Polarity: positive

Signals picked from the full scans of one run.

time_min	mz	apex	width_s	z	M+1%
4.35	815.160	3.6e1	3	-	-
4.35	737.084	2.7e1	3	-	-
4.36	741.146	4.9e1	3	-	-
4.37	452.192	2.2e1	4	-	-
4.38	779.119	6.9e1	4	-	-
4.38	105.038	6.0e1	3	-	-
4.38	1567.164	4.2e1	2	-	-
4.39	566.120	7.2e1	3	-	-
4.39	799.093	3.6e1	3	-	-
4.39	128.955	2.8e1	3	-	-
4.39	665.024	2.6e1	4	-	-
4.40	773.158	1.8e1	4	-	-
4.40	449.079	1.5e1	7	-	-
4.41	680.033	3.6e1	4	-	-
4.41	1412.252	7.4e1	3	1	51
4.41	801.119	6.1e1	4	-	-
4.41	1574.255	5.9e1	2	-	-
4.41	841.064	5.7e1	5	-	-
4.41	842.056	2.3e1	5	-	-
4.41	629.823	2.2e1	3	-	-
4.41	658.118	1.7e1	3	-	-
4.42	1302.143	7.0e1	3	1	112
4.42	801.132	6.6e1	4	-	-
4.42	786.134	6.0e1	3	-	-
4.42	681.065	5.4e1	3	-	-
4.42	809.119	4.5e1	4	-	-
4.42	649.112	3.5e1	4	-	-
4.42	177.055	1.5e1	5	-	-
4.43	785.125	6.0e1	4	-	-
4.43	652.083	2.1e1	3	-	-
4.43	540.204	1.6e1	5	-	-
4.44	219.101	7.5e1	4	-	-
4.45	804.034	4.4e1	4	3	107
4.46	209.077	2.6e1	5	-	-
4.47	158.003	3.0e1	6	-	-
4.49	736.683	4.7e1	4	3	158
4.49	141.962	3.3e1	12	-	-
4.51	158.962	7.8e1	6	-	-
4.51	111.992	1.4e1	5	-	-
4.52	593.114	5.2e1	4	-	-
4.52	566.107	2.7e1	3	-	-
4.53	128.955	4.3e1	19	-	-
4.53	580.133	2.8e1	4	-	-
4.54	668.080	1.7e1	2	-	-
4.55	147.044	2.9e1	4	-	-
4.55	165.053	1.8e1	3	-	-
4.55	130.007	1.8e1	8	-	-
4.56	111.023	4.2e1	9	-	-
4.57	609.140	6.7e1	3	-	-
4.57	577.118	4.9e1	13	-	-
4.57	759.147	2.1e1	3	-	-
4.59	579.134	4.3e1	3	-	-
4.59	302.198	4.1e1	3	-	-
4.60	158.004	2.9e1	8	-	-
4.62	370.227	7.3e1	3	-	-
4.62	163.131	5.8e1	4	-	-
4.62	378.080	3.5e1	3	-	-
4.62	107.074	2.1e1	2	-	-
4.63	111.022	2.6e1	5	-	-
4.63	235.176	1.4e1	4	-	-
4.63	233.077	6.4e1	5	-	-
4.64	521.171	5.0e1	3	-	-
4.64	179.072	1.9e1	3	-	-
4.65	137.063	7.1e1	4	-	-
4.65	855.098	1.6e1	3	-	-
4.66	544.143	2.5e1	4	-	-
4.66	565.117	2.3e1	8	-	-
4.66	610.127	1.8e1	5	-	-
4.68	569.159	1.8e1	3	-	-
4.68	360.144	6.2e1	3	-	-
4.68	596.128	3.0e1	6	-	-
4.68	280.043	2.4e1	4	-	-
4.68	318.168	2.4e1	4	-	-
4.69	287.122	2.6e1	4	-	-
4.73	158.002	3.6e1	5	-	-
4.73	111.025	3.0e1	4	-	-
4.73	568.198	2.4e1	3	-	-
4.73	423.095	2.0e1	4	-	-
4.74	503.151	2.1e1	3	-	-
4.75	340.068	4.8e1	4	-	-
4.75	344.237	4.7e1	4	-	-
4.76	554.197	2.0e1	3	-	-
4.76	130.012	2.0e1	7	-	-
4.77	801.173	5.6e1	3	-	-
4.77	158.005	3.4e1	8	-	-
4.78	102.021	2.2e1	7	-	-
4.78	112.966	1.5e1	9	-	-
4.79	757.155	1.8e1	3	-	-
4.83	463.088	2.1e1	2	-	-
4.84	855.074	8.1e1	3	1	30
4.84	787.155	1.8e1	12	-	-
4.85	805.422	4.8e1	3	-	-
4.85	815.130	4.0e1	4	-	-
4.85	763.126	3.7e1	2	-	-
4.85	1603.289	2.8e1	3	-	-
4.85	799.147	2.7e1	3	-	-
4.85	1571.291	7.8e1	3	-	-
4.85	1293.242	7.6e1	3	1	67
4.85	1594.179	4.5e1	4	-	-
4.85	195.062	4.2e1	2	-	-
